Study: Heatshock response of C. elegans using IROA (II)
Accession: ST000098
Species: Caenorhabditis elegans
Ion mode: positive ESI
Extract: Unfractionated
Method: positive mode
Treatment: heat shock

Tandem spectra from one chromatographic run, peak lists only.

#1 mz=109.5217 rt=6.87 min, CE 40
69.070 3
77.999 17
86.006 5
87.004 100
88.004 5
96.009 11

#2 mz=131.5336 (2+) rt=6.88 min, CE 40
77.999 18
86.006 3
86.096 5
86.506 5
87.004 100
87.506 6
88.004 20
89.002 8
89.507 4
96.009 7
97.010 8
98.007 3
98.512 22
99.512 11
100.510 5
108.028 2
113.964 22
115.964 3
133.975 3
154.990 3

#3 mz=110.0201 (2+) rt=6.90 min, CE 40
77.999 18
86.006 4
86.506 4
87.004 100
87.506 5
88.004 5
88.503 4
96.009 11
98.512 4
113.964 36
131.974 11

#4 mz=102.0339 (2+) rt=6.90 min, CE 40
56.965 44
58.029 4
58.505 18
59.061 15
60.045 16
67.510 20
70.013 10
76.515 8
79.018 32
88.023 13
100.076 100

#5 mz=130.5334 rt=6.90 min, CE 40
77.999 19
86.006 5
86.096 4
87.004 100
88.004 16
89.002 2
96.009 7
97.010 7
108.027 3
113.964 23
115.964 2

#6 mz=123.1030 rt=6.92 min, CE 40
56.965 24
61.008 6
70.013 43
79.018 100
81.014 3
88.023 36
100.041 4
109.047 2
123.103 4

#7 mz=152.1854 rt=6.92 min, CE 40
61.075 5
70.942 6
71.940 6
74.087 5
75.091 20
76.094 96
77.999 14
78.102 7
78.999 4
87.004 100
87.054 8
88.004 40
88.058 18
89.002 17
89.098 13
96.009 9
97.010 20
98.007 8
99.014 4
100.015 5
100.024 4
106.068 6
107.086 4
110.071 4
111.968 10
112.967 6
113.964 20
115.964 4
118.132 8
119.136 21
128.019 6
131.974 8
133.975 5
135.159 5
136.162 11
138.980 4

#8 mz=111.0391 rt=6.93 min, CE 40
77.999 16
86.007 2
87.004 100
88.004 4
89.002 2
96.009 10

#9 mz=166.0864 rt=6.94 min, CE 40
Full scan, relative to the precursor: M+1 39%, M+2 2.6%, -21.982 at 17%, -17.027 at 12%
84.960 100
102.970 5
120.081 9
121.084 3
125.986 2
142.967 2

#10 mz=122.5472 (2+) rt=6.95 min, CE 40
56.965 23
58.505 12
61.008 6
67.510 12
70.013 43
70.514 2
76.515 4
79.018 100
79.520 5
88.023 37
90.526 4
100.041 4
109.047 2
124.087 4

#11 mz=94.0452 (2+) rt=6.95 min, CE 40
50.516 3
59.521 10
62.024 10
67.054 9
68.526 3
71.029 100
71.530 12
72.028 14
75.091 2
76.094 13
80.034 19
80.535 3
81.033 2
82.014 2
82.537 5
92.053 6
100.024 2

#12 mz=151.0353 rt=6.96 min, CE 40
70.942 3
74.087 7
75.091 20
76.094 23
77.999 27
78.999 5
82.014 3
86.006 4
86.051 3
87.004 100
87.054 7
88.004 37
88.058 7
88.094 3
89.002 9
89.098 3
89.106 3
96.009 4
97.010 15
99.013 4
100.015 4
100.024 5
108.028 3
110.009 3
110.071 4
111.020 4
111.968 8
113.964 19
115.964 4
118.132 7
122.019 4
128.019 8
131.974 9
133.975 4
135.159 4
138.980 3

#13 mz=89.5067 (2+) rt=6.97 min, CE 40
56.965 13
58.505 2
67.510 8
70.065 100
71.069 4
72.044 2
72.081 35
73.084 6
74.087 3
76.515 3
91.054 3

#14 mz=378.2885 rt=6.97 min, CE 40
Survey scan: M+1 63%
59.060 3
61.075 6
72.081 4
76.094 2
83.086 3
86.096 7
87.054 16
88.058 50
89.043 3
89.098 2
90.046 18
91.113 4
111.081 2
120.044 5
120.081 3
127.068 2
128.107 2
139.096 3
148.162 3
149.119 5
149.165 6
150.122 19
152.108 4
153.111 20
154.114 41
177.160 6
178.164 9
180.093 6
181.097 13
196.154 3
197.157 22
198.160 73
199.163 100
237.181 3
238.185 10
239.188 19

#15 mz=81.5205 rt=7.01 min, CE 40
53.003 100
54.034 20
55.055 43
79.054 23

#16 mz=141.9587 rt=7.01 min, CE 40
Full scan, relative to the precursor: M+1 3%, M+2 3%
56.965 6
61.008 7
70.013 51
79.018 100
88.023 22
91.036 2
100.041 10
120.024 2

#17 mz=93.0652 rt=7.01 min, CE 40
62.024 13
71.029 100
75.091 4
76.094 12
80.034 12
82.014 2
91.054 3
93.065 4

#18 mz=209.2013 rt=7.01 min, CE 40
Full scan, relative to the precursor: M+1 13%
84.960 100
102.970 10
125.986 7
127.123 5
143.997 4
145.017 3
209.201 28

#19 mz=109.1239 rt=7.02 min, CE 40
77.999 15
86.006 5
87.004 100
96.009 9
109.124 2

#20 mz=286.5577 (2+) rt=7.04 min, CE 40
67.054 52
69.034 32
69.070 90
81.070 61
83.085 43
84.081 47
85.028 65
86.096 48
93.070 50
95.085 97
97.065 50
97.101 38
99.044 44
107.085 37
109.065 52
109.101 55
111.044 35
111.080 36
115.075 34
121.101 35
123.080 87
125.060 36
125.096 32
133.101 40
136.931 44
151.075 60
154.942 82
172.952 76
182.049 65
183.101 33
189.127 32
194.049 44
207.138 41
219.084 86
226.035 33
237.095 100

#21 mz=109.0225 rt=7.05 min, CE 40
77.999 17
86.006 6
87.004 100
96.009 10

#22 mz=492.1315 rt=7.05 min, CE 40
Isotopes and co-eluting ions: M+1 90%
69.034 2
69.070 4
97.028 4
98.984 10
182.050 100
183.053 29
194.050 31
195.053 11
250.112 31
251.115 18
252.120 3

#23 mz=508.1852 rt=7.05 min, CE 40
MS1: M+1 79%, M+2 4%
74.087 4
98.984 9
102.045 3
186.063 2
187.066 29
188.070 100
189.066 3
190.066 3
200.070 10
201.073 29
259.143 3
260.146 14
261.149 29

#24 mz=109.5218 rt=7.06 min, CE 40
77.999 16
86.006 5
87.004 100
88.004 4
96.009 9

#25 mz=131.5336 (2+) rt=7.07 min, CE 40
77.999 17
86.006 3
86.096 5
86.506 5
87.004 100
87.506 6
88.004 19
89.002 8
89.507 4
96.009 7
97.010 8
98.007 3
98.512 21
99.512 11
100.510 5
108.028 2
113.964 22
115.964 3
133.975 3
154.990 3

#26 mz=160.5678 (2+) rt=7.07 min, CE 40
56.965 100
67.510 9
72.044 12
72.937 17
74.975 13
81.070 24
84.960 9
85.028 11
90.948 10
95.086 63
97.991 72
103.023 14
105.070 15
108.033 13
112.028 9
113.096 9
113.964 21
115.088 28
116.002 12
117.039 38
117.959 8
123.080 41
126.044 47
126.546 9
128.546 10
133.065 21
137.552 14
141.091 54
142.096 11
144.110 12
155.001 17
162.112 13
173.012 25
189.080 15
215.059 37
233.070 25

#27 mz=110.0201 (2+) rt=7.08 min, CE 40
77.999 18
86.006 6
86.506 5
87.004 100
87.506 4
88.004 4
88.503 4
96.009 9
98.512 3
113.964 36
131.974 10
154.990 2

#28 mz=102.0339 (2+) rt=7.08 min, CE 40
56.965 52
58.029 4
58.505 21
59.061 15
60.045 19
61.040 3
67.510 28
70.013 15
76.515 5
79.018 34
88.023 15
100.076 100

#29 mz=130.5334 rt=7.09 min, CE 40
77.999 18
86.006 5
86.097 4
87.004 100
88.004 17
96.009 7
97.010 6
108.028 2
113.964 22
115.964 2

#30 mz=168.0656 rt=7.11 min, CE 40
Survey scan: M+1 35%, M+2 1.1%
84.960 100
102.970 5
109.065 2
109.101 2
120.081 5
121.084 4
123.080 3
125.986 2
128.951 3
136.039 49
137.043 19
138.046 2
145.017 2

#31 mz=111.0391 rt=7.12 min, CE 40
77.999 15
86.006 3
87.004 100
88.004 3
96.009 11
109.124 2

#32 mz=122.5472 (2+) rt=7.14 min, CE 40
56.965 23
58.505 12
61.008 6
67.510 12
70.013 44
70.514 2
76.515 4
79.018 100
79.520 5
88.023 38
90.526 5
100.041 4
124.087 4

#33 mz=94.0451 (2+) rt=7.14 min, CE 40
50.516 3
59.521 11
62.024 8
67.054 11
68.526 2
71.029 100
71.530 15
72.028 15
75.091 2
76.094 10
80.034 17
80.535 2
81.033 3
82.537 7
91.054 2
92.053 7

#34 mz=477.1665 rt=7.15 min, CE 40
58.065 7
59.068 22
86.059 7
87.063 44
88.066 100
100.038 6
101.042 13
102.045 10
105.073 7
106.076 16
114.045 3
115.049 2
120.044 5
126.065 9
127.068 16
132.056 4
133.059 2
145.078 2
153.047 5
154.050 5
222.095 2
239.102 2
240.106 2

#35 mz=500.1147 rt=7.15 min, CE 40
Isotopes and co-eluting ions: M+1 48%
97.028 6
120.044 100
120.966 3
121.048 39
122.051 6
127.039 3
127.068 2
138.055 5
146.024 2

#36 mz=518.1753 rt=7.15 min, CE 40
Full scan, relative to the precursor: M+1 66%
101.042 2
102.045 4
125.061 3
126.065 30
127.068 100
133.059 2
145.078 5
154.050 2

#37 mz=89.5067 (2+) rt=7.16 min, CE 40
56.965 14
58.505 3
59.068 21
67.510 8
70.065 100
71.069 9
72.045 4
72.081 30
73.084 3
79.018 4
91.054 6

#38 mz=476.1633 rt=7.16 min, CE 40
58.065 9
59.068 22
83.049 4
85.056 3
86.059 15
87.063 56
88.066 100
99.035 4
100.039 12
101.042 12
102.045 8
104.070 2
105.073 8
106.077 16
113.042 2
114.045 3
125.061 3
126.065 12
127.068 16
131.052 3
132.056 3
145.079 3
152.044 2
153.047 6
154.051 5
238.099 2
239.103 3

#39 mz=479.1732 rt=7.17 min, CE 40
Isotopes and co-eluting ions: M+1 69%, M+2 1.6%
58.065 4
59.068 23
86.050 2
86.059 2
87.063 23
88.066 100
101.042 8
102.045 16
105.073 3
106.077 15
115.049 4
120.045 9
121.048 3
126.065 5
127.068 18
132.056 2
133.059 4
145.079 3
153.047 3
154.051 7
241.109 2

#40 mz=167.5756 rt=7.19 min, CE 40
56.965 3
84.960 100
102.970 5
109.101 3
120.081 7
121.084 4
